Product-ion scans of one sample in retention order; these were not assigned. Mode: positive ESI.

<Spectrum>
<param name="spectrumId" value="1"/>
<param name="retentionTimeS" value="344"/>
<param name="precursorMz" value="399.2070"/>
<mz_values>399.207 151.051</mz_values>
<intensity_values>1.00 0.01</intensity_values>
</Spectrum>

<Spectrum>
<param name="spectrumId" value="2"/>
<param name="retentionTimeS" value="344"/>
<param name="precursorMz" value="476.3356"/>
<mz_values>352.312 322.194 353.315 334.301 322.697 108.017 323.201 313.262 335.304 416.314 323.703 359.180 331.199 321.185 341.169 324.205 354.318 331.703 95.053 189.084 123.088 321.686 417.319 180.076 90.003 314.266 109.070 360.242 198.089 239.222 398.301 377.191 96.996 361.194 84.994 315.206</mz_values>
<intensity_values>1.00 0.37 0.26 0.20 0.18 0.17 0.12 0.09 0.06 0.05 0.05 0.05 0.05 0.04 0.04 0.03 0.03 0.03 0.03 0.02 0.02 0.02 0.02 0.02 0.02 0.02 0.02 0.02 0.02 0.02 0.02 0.02 0.02 0.02 0.02 0.02</intensity_values>
</Spectrum>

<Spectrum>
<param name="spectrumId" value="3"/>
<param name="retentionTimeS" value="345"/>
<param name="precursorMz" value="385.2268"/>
<mz_values>385.226 383.211 323.187 325.202 324.191 359.181 326.206 119.056 105.039 133.074 107.055 93.037 327.214 147.091 135.089 157.078 121.072 145.077 171.094 341.171 95.051 159.091 161.109 131.058 143.059 109.070 169.078 341.200 173.111 81.036 142.054 161.071 84.925 183.096 197.112 185.113</mz_values>
<intensity_values>1.00 0.85 0.58 0.33 0.16 0.06 0.06 0.05 0.05 0.05 0.04 0.04 0.04 0.04 0.04 0.04 0.04 0.03 0.03 0.03 0.03 0.02 0.02 0.02 0.02 0.02 0.02 0.02 0.02 0.01 0.01 0.01 0.01 0.01 0.01 0.01</intensity_values>
</Spectrum>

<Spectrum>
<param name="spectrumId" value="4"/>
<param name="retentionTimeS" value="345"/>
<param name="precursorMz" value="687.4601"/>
<mz_values>383.212 385.227 325.203 384.215 386.230 323.187 326.206 387.176 327.218 405.189 387.238 381.195 324.192 385.162 382.199 369.194 321.171 328.221 388.181 359.184</mz_values>
<intensity_values>1.00 0.69 0.27 0.26 0.17 0.14 0.09 0.08 0.05 0.04 0.04 0.04 0.04 0.02 0.02 0.02 0.01 0.01 0.01 0.01</intensity_values>
</Spectrum>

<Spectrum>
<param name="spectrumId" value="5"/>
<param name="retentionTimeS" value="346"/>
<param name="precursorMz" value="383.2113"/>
<mz_values>383.211 323.187 325.204 324.189 341.201 121.073 145.077 217.081 131.057 105.040 226.085 133.073 159.090 147.091 149.072 95.053 107.056 119.056 173.111 93.037 135.089 321.173 175.090 143.058 177.068 197.110 157.076 137.108 125.069 199.126 359.176 144.061 163.087 208.076 171.091 239.157</mz_values>
<intensity_values>1.00 0.68 0.25 0.13 0.09 0.08 0.08 0.08 0.07 0.07 0.06 0.06 0.05 0.05 0.05 0.05 0.05 0.04 0.04 0.04 0.04 0.03 0.03 0.03 0.03 0.03 0.03 0.03 0.03 0.03 0.03 0.02 0.02 0.02 0.02 0.02</intensity_values>
</Spectrum>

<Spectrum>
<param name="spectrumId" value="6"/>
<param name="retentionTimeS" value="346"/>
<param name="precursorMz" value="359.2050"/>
<mz_values>217.081 226.086 239.163 208.075 267.160 299.188 183.096 197.113 243.121 240.167 210.072 133.074 179.085 218.083 171.094 327.185 159.093 295.157 211.090 201.068 227.088 131.058 119.057 155.061 268.163 157.077 219.077 225.110 107.055 169.078 145.076 143.060 121.073 300.193 249.149 105.039</mz_values>
<intensity_values>1.00 0.76 0.38 0.24 0.20 0.16 0.13 0.11 0.10 0.07 0.07 0.05 0.04 0.04 0.04 0.04 0.04 0.04 0.04 0.04 0.04 0.04 0.04 0.04 0.04 0.04 0.04 0.04 0.03 0.03 0.03 0.03 0.03 0.03 0.03 0.03</intensity_values>
</Spectrum>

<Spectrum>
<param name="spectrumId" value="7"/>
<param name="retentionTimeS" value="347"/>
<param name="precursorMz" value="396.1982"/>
<mz_values>396.198 217.081 226.086 208.074 257.175 239.163 285.171 380.185 267.160 313.168 149.071 383.146 197.113 210.072 183.095 295.157 380.686 385.161 218.083 219.078 185.112 253.059 227.089 169.078 201.067 159.093 225.110 143.060 333.162 145.075 271.073 240.167 243.158 157.077 133.074 171.094</mz_values>
<intensity_values>1.00 0.98 0.60 0.40 0.11 0.10 0.10 0.07 0.07 0.05 0.05 0.05 0.05 0.04 0.04 0.04 0.04 0.03 0.03 0.03 0.03 0.03 0.03 0.03 0.03 0.03 0.02 0.02 0.02 0.02 0.02 0.02 0.02 0.02 0.02 0.02</intensity_values>
</Spectrum>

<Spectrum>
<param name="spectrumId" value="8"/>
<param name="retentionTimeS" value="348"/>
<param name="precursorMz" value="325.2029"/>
<mz_values>325.203 267.161 239.163 323.189 169.078 149.071 131.058 183.096 119.057 155.060 197.113 105.039 225.110 207.097 181.079 107.056 143.059 157.078 295.158 141.044 173.073 145.075 249.148 171.094 121.072 197.076 211.092 159.092 180.075 133.038 175.089 117.041 93.037 133.072 213.108 183.059</mz_values>
<intensity_values>1.00 0.12 0.12 0.09 0.09 0.08 0.08 0.07 0.07 0.07 0.07 0.07 0.06 0.06 0.05 0.05 0.05 0.05 0.05 0.05 0.05 0.04 0.04 0.04 0.04 0.04 0.04 0.04 0.04 0.04 0.04 0.03 0.03 0.03 0.03 0.03</intensity_values>
</Spectrum>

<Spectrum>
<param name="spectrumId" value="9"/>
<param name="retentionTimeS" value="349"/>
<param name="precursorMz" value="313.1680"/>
<mz_values>157.077 131.058 177.067 145.075 149.070 119.057 255.196 183.095 147.090 105.039 161.036 169.079 107.055 187.091 159.093 173.074 135.054 185.112 91.021 225.110 161.073 133.074 143.060 155.062 171.094 121.038 173.110 213.145 215.125 199.129 117.041 181.080 201.108 161.109 195.097 95.053</mz_values>
<intensity_values>1.00 0.95 0.84 0.81 0.80 0.75 0.69 0.68 0.60 0.59 0.58 0.57 0.56 0.54 0.54 0.53 0.53 0.53 0.53 0.51 0.51 0.51 0.51 0.49 0.48 0.45 0.44 0.43 0.41 0.40 0.39 0.38 0.38 0.38 0.37 0.36</intensity_values>
</Spectrum>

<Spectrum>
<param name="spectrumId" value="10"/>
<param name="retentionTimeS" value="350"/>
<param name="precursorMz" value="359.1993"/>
<mz_values>217.081 226.086 359.199 239.162 208.075 299.187 183.096 159.092 119.056 133.073 145.075 147.092 157.076 267.158 171.094 173.112 131.059 105.038 155.062 197.112 199.128 109.071 357.190 95.053 243.121 161.108 149.072 121.073 301.201 210.073 135.089 107.055 240.167 143.059 201.109 211.129</mz_values>
<intensity_values>1.00 0.87 0.41 0.36 0.23 0.18 0.17 0.17 0.16 0.16 0.15 0.14 0.13 0.12 0.11 0.11 0.11 0.10 0.10 0.10 0.10 0.10 0.09 0.09 0.09 0.08 0.08 0.08 0.08 0.07 0.07 0.07 0.07 0.06 0.06 0.06</intensity_values>
</Spectrum>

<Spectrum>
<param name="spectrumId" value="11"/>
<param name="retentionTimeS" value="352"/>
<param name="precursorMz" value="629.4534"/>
<mz_values>325.203 327.219 326.206 328.222 323.188 329.231 324.191</mz_values>
<intensity_values>1.00 0.44 0.22 0.09 0.04 0.02 0.02</intensity_values>
</Spectrum>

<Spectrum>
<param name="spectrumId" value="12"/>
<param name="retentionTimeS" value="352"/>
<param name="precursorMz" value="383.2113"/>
<mz_values>383.211 323.186 325.203 324.191 105.039 159.092 133.075 107.055 157.077 121.073 109.071 119.056 341.197 147.091 145.074 131.059 381.199 95.053 195.153 171.095 93.036 193.102 326.207 187.126 327.217 183.095 149.070 175.090 173.110 153.065 161.072 123.090 91.021 149.108 359.178 100.079</mz_values>
<intensity_values>1.00 0.48 0.21 0.11 0.09 0.09 0.08 0.08 0.07 0.07 0.07 0.07 0.07 0.06 0.06 0.06 0.05 0.05 0.05 0.05 0.04 0.04 0.04 0.03 0.03 0.03 0.03 0.03 0.03 0.03 0.03 0.03 0.03 0.03 0.03 0.03</intensity_values>
</Spectrum>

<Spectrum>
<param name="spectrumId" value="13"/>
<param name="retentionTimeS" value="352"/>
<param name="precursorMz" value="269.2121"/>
<mz_values>157.077 119.056 159.093 269.212 171.093 145.075 213.145 199.129 173.111 105.038 143.059 133.075 147.091 185.112 107.054 131.059 211.130 93.037 161.110 197.113 95.053 169.078 91.021 129.040 227.160 183.096 155.060 187.126 267.198 117.043 158.083 156.068 142.053 121.073 109.070 144.068</mz_values>
<intensity_values>1.00 0.94 0.93 0.88 0.79 0.70 0.59 0.59 0.59 0.55 0.55 0.53 0.51 0.49 0.48 0.46 0.40 0.38 0.32 0.31 0.29 0.29 0.28 0.25 0.25 0.24 0.24 0.23 0.23 0.23 0.23 0.23 0.22 0.22 0.21 0.20</intensity_values>
</Spectrum>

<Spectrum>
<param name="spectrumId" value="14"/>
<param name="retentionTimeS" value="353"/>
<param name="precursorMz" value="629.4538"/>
<mz_values>327.219 325.203 328.222 326.207 323.189 324.195 345.230 329.228</mz_values>
<intensity_values>1.00 0.63 0.16 0.14 0.10 0.02 0.02 0.02</intensity_values>
</Spectrum>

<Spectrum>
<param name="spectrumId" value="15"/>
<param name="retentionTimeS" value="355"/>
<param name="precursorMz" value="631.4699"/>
<mz_values>327.219 325.203 328.222 326.206 323.188 324.192 329.230 345.230 343.185</mz_values>
<intensity_values>1.00 0.45 0.23 0.10 0.10 0.09 0.05 0.02 0.01</intensity_values>
</Spectrum>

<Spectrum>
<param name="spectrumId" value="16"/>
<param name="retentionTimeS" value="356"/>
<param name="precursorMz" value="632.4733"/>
<mz_values>325.203 327.218 326.206 328.221 323.189 329.232 324.192 322.194 321.186 322.697 314.197</mz_values>
<intensity_values>1.00 0.39 0.31 0.08 0.04 0.03 0.03 0.03 0.02 0.01 0.01</intensity_values>
</Spectrum>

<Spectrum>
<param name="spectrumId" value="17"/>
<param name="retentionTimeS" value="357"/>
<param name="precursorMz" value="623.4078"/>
<mz_values>325.203 323.188 326.206 322.195 324.191 321.187 540.005 322.696 314.196 327.217 321.689 477.985 558.016 303.219 359.181 393.962</mz_values>
<intensity_values>1.00 0.54 0.11 0.10 0.07 0.05 0.04 0.04 0.03 0.03 0.02 0.02 0.01 0.01 0.01 0.01</intensity_values>
</Spectrum>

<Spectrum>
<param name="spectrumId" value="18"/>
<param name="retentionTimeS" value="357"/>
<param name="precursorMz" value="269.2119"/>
<mz_values>157.077 171.095 185.111 143.060 145.075 199.128 213.145 269.212 159.092 173.110 131.059 119.056 147.092 105.039 227.161 133.074 156.069 187.128 158.084 142.051 169.078 161.108 211.129 107.055 172.100 183.095 197.112 129.042 214.151 170.086 135.090 121.072 200.134 93.037 186.117 109.071</mz_values>
<intensity_values>1.00 0.97 0.75 0.73 0.71 0.67 0.65 0.58 0.56 0.56 0.51 0.44 0.41 0.40 0.35 0.34 0.34 0.34 0.31 0.28 0.28 0.25 0.25 0.25 0.24 0.22 0.21 0.21 0.20 0.18 0.18 0.17 0.17 0.17 0.17 0.16</intensity_values>
</Spectrum>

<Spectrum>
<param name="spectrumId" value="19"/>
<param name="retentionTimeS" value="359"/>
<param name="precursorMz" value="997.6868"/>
<mz_values>693.441 407.204 389.193 387.177 371.181 694.445 405.188 425.215 408.209 390.196 691.426 513.352 406.191 388.182 695.446 372.185 692.429 426.218 409.208 343.185 391.197 403.172 385.162 269.210 696.447 361.195 386.165 373.185 411.192 689.411 404.175 690.417 697.447 514.354 359.182 393.186</mz_values>
<intensity_values>1.00 0.90 0.78 0.62 0.53 0.47 0.46 0.22 0.21 0.19 0.16 0.13 0.12 0.12 0.11 0.11 0.10 0.05 0.05 0.04 0.03 0.03 0.03 0.03 0.02 0.02 0.02 0.02 0.02 0.01 0.01 0.01 0.01 0.01 0.01 0.01</intensity_values>
</Spectrum>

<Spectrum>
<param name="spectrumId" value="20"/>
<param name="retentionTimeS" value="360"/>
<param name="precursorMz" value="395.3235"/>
<mz_values>325.202 159.092 327.218 107.054 121.072 157.079 145.074 133.074 93.037 353.198 393.232 81.034 149.072 131.059 253.181 143.060 395.323 109.070 161.108 213.145 199.129 173.109 171.094 239.161 149.111 95.054 147.093 255.193 197.113 227.163 211.130 158.082 187.126 254.188 105.042 135.088</mz_values>
<intensity_values>1.00 0.80 0.51 0.48 0.44 0.41 0.41 0.40 0.40 0.39 0.38 0.33 0.33 0.32 0.31 0.31 0.30 0.30 0.30 0.29 0.29 0.27 0.27 0.26 0.26 0.26 0.25 0.24 0.23 0.23 0.22 0.21 0.21 0.21 0.20 0.20</intensity_values>
</Spectrum>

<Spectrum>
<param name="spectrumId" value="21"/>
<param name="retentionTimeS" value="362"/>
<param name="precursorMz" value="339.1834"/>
<mz_values>339.183 144.055 95.053 184.051 337.206 81.036 107.056 133.073 149.106 264.254 135.093 319.212 171.094 145.071 151.085 119.056 98.027 86.062 155.061 161.109 137.069 121.075 143.047 267.091 93.037 91.022 125.070 147.090 175.125 131.060 201.141 243.079 148.049 163.124 109.033 247.085</mz_values>
<intensity_values>1.00 0.73 0.09 0.08 0.07 0.06 0.05 0.04 0.04 0.04 0.04 0.04 0.04 0.04 0.04 0.03 0.03 0.03 0.03 0.03 0.03 0.03 0.03 0.03 0.02 0.02 0.02 0.02 0.02 0.02 0.02 0.02 0.02 0.02 0.02 0.02</intensity_values>
</Spectrum>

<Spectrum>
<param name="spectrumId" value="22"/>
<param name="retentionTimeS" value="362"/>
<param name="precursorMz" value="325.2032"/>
<mz_values>325.203 323.187 133.074 107.055 121.074 81.035 93.036 135.091 109.070 119.057 145.075 157.075 171.093 105.041 282.300 171.072 189.082 147.090 197.111 97.034 161.107 323.136 211.129 195.098 123.087 130.046 131.058 169.050 185.113 199.127 173.113 152.037 91.021 83.051 169.080 296.320</mz_values>
<intensity_values>1.00 0.18 0.02 0.02 0.01 0.01 0.01 0.01 0.01 0.01 0.01 0.01 0.01 0.01 0.01 0.01 0.01 0.01 0.01 0.01 0.01 0.01 0.01 0.01 0.01 0.01 0.01 0.01 0.01 0.01 0.01 0.01 0.01 0.01 0.01 0.01</intensity_values>
</Spectrum>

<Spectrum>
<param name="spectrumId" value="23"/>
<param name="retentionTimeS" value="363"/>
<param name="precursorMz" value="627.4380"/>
<mz_values>325.203 323.188 327.219 326.207 324.192 328.222 624.036 322.195</mz_values>
<intensity_values>1.00 0.38 0.28 0.18 0.09 0.04 0.02 0.01</intensity_values>
</Spectrum>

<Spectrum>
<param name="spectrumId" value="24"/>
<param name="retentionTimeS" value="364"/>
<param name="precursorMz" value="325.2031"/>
<mz_values>325.203 323.187 95.053 81.035 181.085 105.039 107.055 119.056 154.077 145.074 135.091 121.072 143.948 161.960 93.038 109.071 190.090 91.020 123.089 189.085 172.079 165.991 133.076 173.024 155.012 147.091 79.019 112.962 149.110 175.123 124.963 138.982 143.060 159.011 131.057 129.967</mz_values>
<intensity_values>1.00 0.46 0.06 0.05 0.04 0.04 0.04 0.04 0.03 0.03 0.03 0.03 0.03 0.03 0.03 0.02 0.02 0.02 0.02 0.02 0.02 0.02 0.02 0.02 0.02 0.02 0.01 0.01 0.01 0.01 0.01 0.01 0.01 0.01 0.01 0.01</intensity_values>
</Spectrum>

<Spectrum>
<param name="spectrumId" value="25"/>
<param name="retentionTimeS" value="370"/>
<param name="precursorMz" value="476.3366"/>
<mz_values>181.085 343.185 324.210 361.196 172.078 190.091 416.217 324.712 473.284 323.201 344.188 124.963 95.053 215.101 323.704 81.035 223.099 379.207 474.289 142.975 417.222 359.181 224.106 414.203 121.072 199.096 322.194 293.129 107.056 362.198 332.209 333.214 135.089 333.716 206.095 123.089</mz_values>
<intensity_values>1.00 0.57 0.47 0.33 0.33 0.30 0.23 0.22 0.17 0.16 0.13 0.10 0.10 0.08 0.08 0.08 0.08 0.08 0.07 0.07 0.07 0.07 0.06 0.06 0.06 0.06 0.06 0.06 0.06 0.06 0.05 0.05 0.05 0.05 0.05 0.05</intensity_values>
</Spectrum>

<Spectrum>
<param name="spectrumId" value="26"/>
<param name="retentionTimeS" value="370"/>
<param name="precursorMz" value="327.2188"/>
<mz_values>327.218 325.203 105.039 145.075 159.092 121.072 95.053 157.079 119.056 133.074 147.090 143.060 107.055 185.113 131.059 199.128 269.214 173.110 91.022 81.035 213.142 169.077 171.094 187.127 117.041 135.088 161.109 93.037 227.159 158.087 201.144 287.223 175.127 149.107 129.040 228.158</mz_values>
<intensity_values>1.00 0.17 0.04 0.03 0.02 0.02 0.02 0.02 0.02 0.02 0.02 0.02 0.02 0.01 0.01 0.01 0.01 0.01 0.01 0.01 0.01 0.01 0.01 0.01 0.01 0.01 0.01 0.01 0.01 0.01 0.01 0.01 0.01 0.01 0.01 0.01</intensity_values>
</Spectrum>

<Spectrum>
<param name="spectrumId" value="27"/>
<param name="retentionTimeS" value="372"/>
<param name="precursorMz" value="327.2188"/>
<mz_values>327.219 325.203 159.093 145.075 105.038 173.110 143.059 147.091 133.075 93.037 161.109 121.073 119.058 183.095 95.053 157.077 131.058 269.214 199.129 107.055 187.127 211.129 185.111 171.093 135.091 197.113 213.144 117.040 155.060 159.056 175.127 182.089 227.125 299.188 147.056 253.180</mz_values>
<intensity_values>1.00 0.54 0.07 0.07 0.06 0.06 0.05 0.05 0.05 0.05 0.04 0.04 0.04 0.04 0.04 0.04 0.04 0.03 0.03 0.03 0.03 0.03 0.02 0.02 0.02 0.02 0.02 0.02 0.02 0.02 0.02 0.02 0.02 0.02 0.02 0.01</intensity_values>
</Spectrum>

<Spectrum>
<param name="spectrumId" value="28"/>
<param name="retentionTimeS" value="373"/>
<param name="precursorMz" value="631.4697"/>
<mz_values>327.219 325.203 328.222 326.206 329.226 324.194 345.230 323.192</mz_values>
<intensity_values>1.00 0.70 0.23 0.17 0.02 0.01 0.01 0.01</intensity_values>
</Spectrum>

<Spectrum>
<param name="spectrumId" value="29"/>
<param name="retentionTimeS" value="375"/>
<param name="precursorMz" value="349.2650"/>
<mz_values>123.052 293.199 349.264 179.121 294.202 107.054 159.093 147.091 121.072 145.076 151.088 109.035 133.074 331.253 93.038 124.056 119.057 95.053 137.069 135.054 109.072 180.125 105.039 161.108 123.088 149.107 173.110 275.185 307.218 91.021 165.103 131.058 81.035 157.076 135.090 163.089</mz_values>
<intensity_values>1.00 0.84 0.82 0.58 0.14 0.11 0.11 0.10 0.10 0.09 0.09 0.09 0.09 0.09 0.09 0.09 0.09 0.08 0.08 0.08 0.08 0.08 0.06 0.05 0.05 0.05 0.05 0.04 0.04 0.04 0.04 0.04 0.04 0.04 0.04 0.03</intensity_values>
</Spectrum>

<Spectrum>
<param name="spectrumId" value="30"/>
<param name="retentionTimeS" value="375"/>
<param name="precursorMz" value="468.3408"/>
<mz_values>294.303 98.953 312.314 154.986 295.306 172.998 327.314 425.296 466.326 142.001 392.284 75.008 448.311 313.318 85.066 123.987 71.050 468.345 296.309 159.094 143.060 409.224 133.075 349.206 449.316 107.054 283.287 328.316 105.040 407.287 129.975 466.386 81.035 157.076 426.299 127.120</mz_values>
<intensity_values>1.00 0.41 0.29 0.24 0.24 0.17 0.16 0.14 0.13 0.09 0.08 0.07 0.07 0.07 0.06 0.05 0.04 0.04 0.03 0.03 0.03 0.03 0.02 0.02 0.02 0.02 0.02 0.02 0.02 0.02 0.02 0.02 0.02 0.02 0.02 0.02</intensity_values>
</Spectrum>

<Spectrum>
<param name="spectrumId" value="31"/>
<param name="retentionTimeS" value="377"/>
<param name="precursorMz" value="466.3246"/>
<mz_values>294.303 295.306 312.315 466.325 392.285 313.318 448.314 154.986 296.310 84.046 449.317 98.952 464.230 393.288 142.000</mz_values>
<intensity_values>1.00 0.25 0.24 0.10 0.07 0.07 0.06 0.06 0.02 0.02 0.02 0.02 0.02 0.02 0.01</intensity_values>
</Spectrum>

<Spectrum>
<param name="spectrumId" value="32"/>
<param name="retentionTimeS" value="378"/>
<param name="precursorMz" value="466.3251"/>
<mz_values>294.303 464.231 295.306 312.315 463.237 466.324 313.318 154.986 392.285 448.313 426.255 296.309 427.259 84.046 98.952 393.288 449.317 288.180 142.000</mz_values>
<intensity_values>1.00 0.40 0.26 0.25 0.18 0.07 0.06 0.06 0.05 0.05 0.03 0.02 0.02 0.02 0.02 0.02 0.01 0.01 0.01</intensity_values>
</Spectrum>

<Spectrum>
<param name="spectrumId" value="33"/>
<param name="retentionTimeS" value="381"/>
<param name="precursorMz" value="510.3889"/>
<mz_values>104.076 184.052 510.389 124.972 86.062 105.079 185.055 166.040 508.373 492.378 98.952 240.083 181.005</mz_values>
<intensity_values>1.00 0.78 0.58 0.22 0.13 0.06 0.05 0.04 0.02 0.01 0.01 0.01 0.01</intensity_values>
</Spectrum>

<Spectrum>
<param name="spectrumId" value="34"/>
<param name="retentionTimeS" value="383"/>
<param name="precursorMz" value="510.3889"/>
<mz_values>104.076 184.052 510.389 124.972 86.062 105.079 185.054 166.040 508.373 454.292 181.005 240.084 102.059 98.952 492.374</mz_values>
<intensity_values>1.00 0.77 0.56 0.21 0.12 0.07 0.05 0.04 0.04 0.01 0.01 0.01 0.01 0.01 0.01</intensity_values>
</Spectrum>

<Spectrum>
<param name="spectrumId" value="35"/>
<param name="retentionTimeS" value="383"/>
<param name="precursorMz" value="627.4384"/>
<mz_values>325.203 326.206 327.217 323.188 328.222 324.192 624.035</mz_values>
<intensity_values>1.00 0.19 0.14 0.10 0.02 0.02 0.02</intensity_values>
</Spectrum>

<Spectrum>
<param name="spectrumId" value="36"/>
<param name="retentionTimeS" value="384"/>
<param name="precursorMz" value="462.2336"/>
<mz_values>462.233 151.050 168.080 404.308 426.257 294.303 288.180 152.052 427.258 107.054 391.237 121.072 405.312 169.082 159.093 434.240 335.153 145.072 176.084 131.058 95.052 119.019 352.149 343.182 398.263 325.205 105.040 217.066 359.183 250.164 161.109 312.319 392.194 135.090 183.092 372.239</mz_values>
<intensity_values>1.00 0.95 0.29 0.17 0.08 0.06 0.05 0.04 0.03 0.03 0.02 0.02 0.02 0.02 0.02 0.02 0.02 0.02 0.02 0.02 0.01 0.01 0.01 0.01 0.01 0.01 0.01 0.01 0.01 0.01 0.01 0.01 0.01 0.01 0.01 0.01</intensity_values>
</Spectrum>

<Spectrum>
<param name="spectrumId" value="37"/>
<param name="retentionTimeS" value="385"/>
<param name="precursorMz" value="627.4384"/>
<mz_values>325.203 326.207 327.218 323.187 328.223 624.034 324.192</mz_values>
<intensity_values>1.00 0.21 0.19 0.09 0.03 0.02 0.02</intensity_values>
</Spectrum>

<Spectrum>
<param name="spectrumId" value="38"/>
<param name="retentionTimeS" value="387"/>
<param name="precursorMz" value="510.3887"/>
<mz_values>104.076 184.052 510.388 508.374 124.972 240.083 86.062 181.005 185.054 105.079 166.040 343.182 507.310 119.058 107.054 361.199 449.299 508.308 492.380 87.067 359.182 133.075 161.109 135.090 387.175 215.121</mz_values>
<intensity_values>1.00 0.83 0.49 0.30 0.23 0.11 0.10 0.08 0.06 0.05 0.04 0.02 0.02 0.01 0.01 0.01 0.01 0.01 0.01 0.01 0.01 0.01 0.01 0.01 0.01 0.01</intensity_values>
</Spectrum>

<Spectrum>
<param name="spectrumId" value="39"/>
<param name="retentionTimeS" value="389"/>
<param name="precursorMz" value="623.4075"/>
<mz_values>325.203 540.005 323.187 558.015 477.986 327.218 326.206 475.990 393.965 455.982 324.191 341.198 413.969 415.968 541.007 331.942 289.930 351.952 457.979 621.436 333.940 395.958</mz_values>
<intensity_values>1.00 0.55 0.54 0.19 0.19 0.17 0.13 0.13 0.13 0.11 0.10 0.08 0.08 0.08 0.06 0.06 0.04 0.04 0.03 0.03 0.03 0.03</intensity_values>
</Spectrum>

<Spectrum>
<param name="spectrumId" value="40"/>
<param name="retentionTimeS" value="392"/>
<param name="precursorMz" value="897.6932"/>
<mz_values>317.294 318.297 93.022 299.283 395.309 75.008 133.023 319.300 85.067 225.240 141.138 155.155 113.103 127.120 396.313 247.065 99.085 169.172 265.078 211.042 300.286 229.053</mz_values>
<intensity_values>1.00 0.21 0.21 0.05 0.05 0.05 0.03 0.03 0.02 0.02 0.02 0.02 0.02 0.02 0.01 0.01 0.01 0.01 0.01 0.01 0.01 0.01</intensity_values>
</Spectrum>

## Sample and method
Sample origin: Sarcophyton glaucum
Acquired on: maXis
Setting: Short Drop-Off
Method: C18 reverse phase, ESI positive, maXis
Material: soft coral crude extract
Extract: dichloromethane-methanol (1:1)
Latitude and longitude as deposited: 7.27 N, 134.53 E
Strain: S. glaucum clade F
Project: Sarcophyton coral samples from Palau
Repository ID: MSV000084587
